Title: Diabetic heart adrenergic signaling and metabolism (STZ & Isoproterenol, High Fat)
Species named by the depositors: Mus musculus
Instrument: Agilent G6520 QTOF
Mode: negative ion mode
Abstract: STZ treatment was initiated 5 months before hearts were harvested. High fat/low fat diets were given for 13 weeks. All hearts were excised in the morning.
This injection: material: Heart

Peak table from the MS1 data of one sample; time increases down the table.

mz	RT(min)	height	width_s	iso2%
284.268	29.25	7.3e2	11	-
311.914	29.27	6.9e2	23	-
192.071	29.29	9.0e2	54	-
138.941	29.29	7.5e2	94	-
235.000	29.29	7.0e2	10	-
249.038	29.30	1.2e3	11	-
293.180	29.32	9.0e2	40	-
316.885	29.32	8.5e2	20	-
489.286	29.37	1.0e3	18	-
327.030	29.37	8.8e2	4	-
156.949	29.37	8.5e2	46	-
501.269	29.37	7.3e2	25	-
274.053	29.40	1.1e3	28	-
361.190	29.40	7.5e2	28	-
444.247	29.40	7.5e2	23	-
325.185	29.42	1.1e3	76	-
332.920	29.42	7.5e2	26	-
380.977	29.44	1.3e3	92	-
327.026	29.45	9.3e2	8	-
233.045	29.47	1.5e3	8	-
311.168	29.47	9.0e2	7	-
448.270	29.47	7.0e2	15	-
248.976	29.50	1.2e3	43	-
487.277	29.50	1.0e3	6	-
260.921	29.50	9.5e2	20	-
445.240	29.50	7.2e2	8	-
465.129	29.52	1.6e3	55	-
525.345	29.53	8.7e2	13	-
407.161	29.53	8.4e2	26	-
519.111	29.53	8.1e2	17	-
447.276	29.53	7.9e2	5	-
290.061	29.53	7.3e2	20	-
197.810	29.53	7.0e2	23	-
380.904	29.53	7.0e2	28	-
519.113	29.57	9.2e2	78	-
316.882	29.57	8.8e2	10	-
325.188	29.57	8.5e2	10	-
171.140	29.57	7.5e2	24	-
302.930	29.57	7.5e2	55	-
241.219	29.58	8.1e2	79	-
256.239	29.58	8.1e2	42	-
287.914	29.60	9.2e2	42	-
407.281	29.60	7.6e2	6	-
345.093	29.60	7.6e2	9	-
230.919	29.60	7.5e2	49	-
259.923	29.62	1.4e3	40	-
330.979	29.62	9.7e2	27	-
515.291	29.62	6.9e2	10	-
177.043	29.63	1.3e3	17	-
447.276	29.63	8.0e2	21	-
465.126	29.65	1.4e3	12	-
212.085	29.68	6.8e2	15	-
136.893	29.73	1.3e3	112	-
461.287	29.73	8.1e2	15	-
795.313	29.75	8.6e2	48	-
284.271	29.77	8.6e2	17	-
253.024	29.78	7.3e2	15	-
280.904	29.78	7.0e2	32	-
338.899	29.78	6.9e2	14	-
174.059	29.80	1.0e3	9	-
407.158	29.80	7.7e2	8	-
177.045	29.83	1.2e3	5	-
260.924	29.85	9.2e2	7	-
161.844	29.88	8.8e2	96	-
337.902	29.88	8.5e2	27	-
480.973	29.88	8.1e2	106	-
335.905	29.88	7.8e2	29	-
318.149	29.92	9.6e2	89	-
260.920	29.92	7.5e2	6	-
313.909	29.92	7.1e2	25	-
487.287	29.93	9.5e2	17	-
442.134	29.97	1.0e3	7	-
794.314	29.98	1.5e3	61	-
156.949	29.98	9.9e2	18	-
339.037	29.98	8.2e2	79	-
269.248	29.98	8.1e2	7	-
432.260	29.98	7.2e2	24	-
330.977	30.00	8.2e2	52	-
316.885	30.02	1.1e3	47	-
209.069	30.02	1.0e3	20	-
489.278	30.02	7.9e2	47	-
350.860	30.02	7.5e2	45	-
832.287	30.03	9.9e2	22	-
291.101	30.05	9.1e2	32	-
487.283	30.05	8.9e2	22	-
447.270	30.05	8.6e2	29	-
234.998	30.05	6.9e2	14	-
795.314	30.08	8.8e2	24	-
422.232	30.10	1.0e3	116	-
325.186	30.12	1.0e3	47	-
327.027	30.13	9.4e2	11	-
433.292	30.15	1.0e3	34	-
515.282	30.15	7.8e2	37	-
337.899	30.18	8.3e2	64	-
192.915	30.18	7.9e2	11	-
561.318	30.20	7.4e2	18	-
174.061	30.21	1.5e3	50	-
256.240	30.21	7.3e2	9	-
260.920	30.23	8.9e2	20	-
261.059	30.23	6.9e2	34	-
249.040	30.25	1.3e3	88	-
828.992	30.25	9.8e2	103	-
636.213	30.25	7.1e2	37	-
159.848	30.26	9.4e2	20	-
212.085	30.26	7.8e2	8	-
208.075	30.28	1.3e3	8	-
561.324	30.28	8.5e2	37	-
335.907	30.30	1.0e3	24	-
256.238	30.30	8.9e2	44	-
202.055	30.30	8.7e2	78	-
156.952	30.30	7.7e2	23	-
120.039	30.31	9.3e2	53	-
284.268	30.31	8.6e2	36	-
280.984	30.31	7.3e2	55	-
259.924	30.33	1.2e3	23	-
603.961	30.33	7.7e2	87	-
367.245	30.35	1.2e3	107	-
327.032	30.35	1.0e3	10	-
407.277	30.35	7.9e2	22	-
276.934	30.35	7.1e2	11	-
227.202	30.36	1.0e3	111	-
214.915	30.38	1.0e3	12	-
171.136	30.38	8.5e2	5	-
177.043	30.40	1.3e3	37	-
293.181	30.40	8.6e2	68	-
432.267	30.41	7.8e2	38	-
188.940	30.41	6.9e2	23	-
433.298	30.45	8.5e2	15	-
515.282	30.45	7.0e2	13	-
290.061	30.45	6.8e2	20	-
311.916	30.46	6.9e2	12	-
332.921	30.46	6.8e2	6	-
380.977	30.48	1.0e3	57	-
325.188	30.48	9.5e2	11	-
422.236	30.48	7.4e2	8	-
230.987	30.48	6.8e2	28	-
235.000	30.51	7.6e2	29	-
991.958	30.53	7.5e2	7	-
214.918	30.56	1.0e3	7	-
274.055	30.56	9.4e2	57	-
465.133	30.58	1.5e3	98	-
325.184	30.58	8.8e2	10	-
433.292	30.60	9.2e2	36	-
1122.020	30.60	7.7e2	82	-
209.069	30.60	7.6e2	16	-
311.171	30.61	8.2e2	20	-
330.982	30.63	8.4e2	16	-
192.912	30.63	7.7e2	19	-
176.902	30.68	1.4e3	19	-
212.083	30.68	7.5e2	45	-
345.092	30.70	1.0e3	52	-
318.884	30.70	8.4e2	57	-
966.000	30.70	7.7e2	83	-
325.188	30.70	7.0e2	7	-
599.235	30.71	1.3e3	136	-
287.912	30.71	8.8e2	11	-
259.922	30.73	1.3e3	23	-
260.921	30.73	1.1e3	34	-
230.918	30.73	8.7e2	34	-
156.950	30.73	8.3e2	19	-
274.052	30.73	7.5e2	13	-
263.105	30.73	7.3e2	8	-
380.902	30.75	7.7e2	26	-
447.274	30.75	6.8e2	11	-
195.034	30.78	7.4e2	8	-
193.058	30.79	8.7e2	24	-
265.027	30.79	7.0e2	43	-
325.186	30.81	8.2e2	10	-
235.002	30.81	7.2e2	14	-
407.160	30.83	8.5e2	32	-
350.861	30.83	7.8e2	44	-
406.161	30.84	1.6e3	216	-
202.055	30.86	8.4e2	17	-
519.113	30.86	8.0e2	128	-
345.088	30.86	7.7e2	8	-
515.284	30.86	7.3e2	19	-
141.019	30.86	7.1e2	14	-
120.039	30.86	7.1e2	10	-
287.915	30.88	8.7e2	15	-
335.906	30.88	8.0e2	30	-
325.182	30.88	7.5e2	14	-
380.981	30.88	6.8e2	12	-
274.054	30.89	9.1e2	19	-
487.284	30.91	7.6e2	19	-
174.062	30.93	1.0e3	21	-
364.892	30.93	6.8e2	35	-
316.883	30.94	9.1e2	14	-
636.214	30.94	7.7e2	28	-
274.881	30.94	7.5e2	23	-
280.985	30.94	6.9e2	23	-
327.030	30.98	1.0e3	37	-
159.847	31.01	1.3e3	70	-
466.132	31.01	7.1e2	9	-
265.150	31.03	1.2e3	128	-
161.844	31.03	9.7e2	68	-
248.975	31.04	1.5e3	158	-
274.885	31.06	8.2e2	17	-
316.881	31.08	9.1e2	10	-
325.186	31.08	9.0e2	44	-
447.268	31.08	7.5e2	6	-
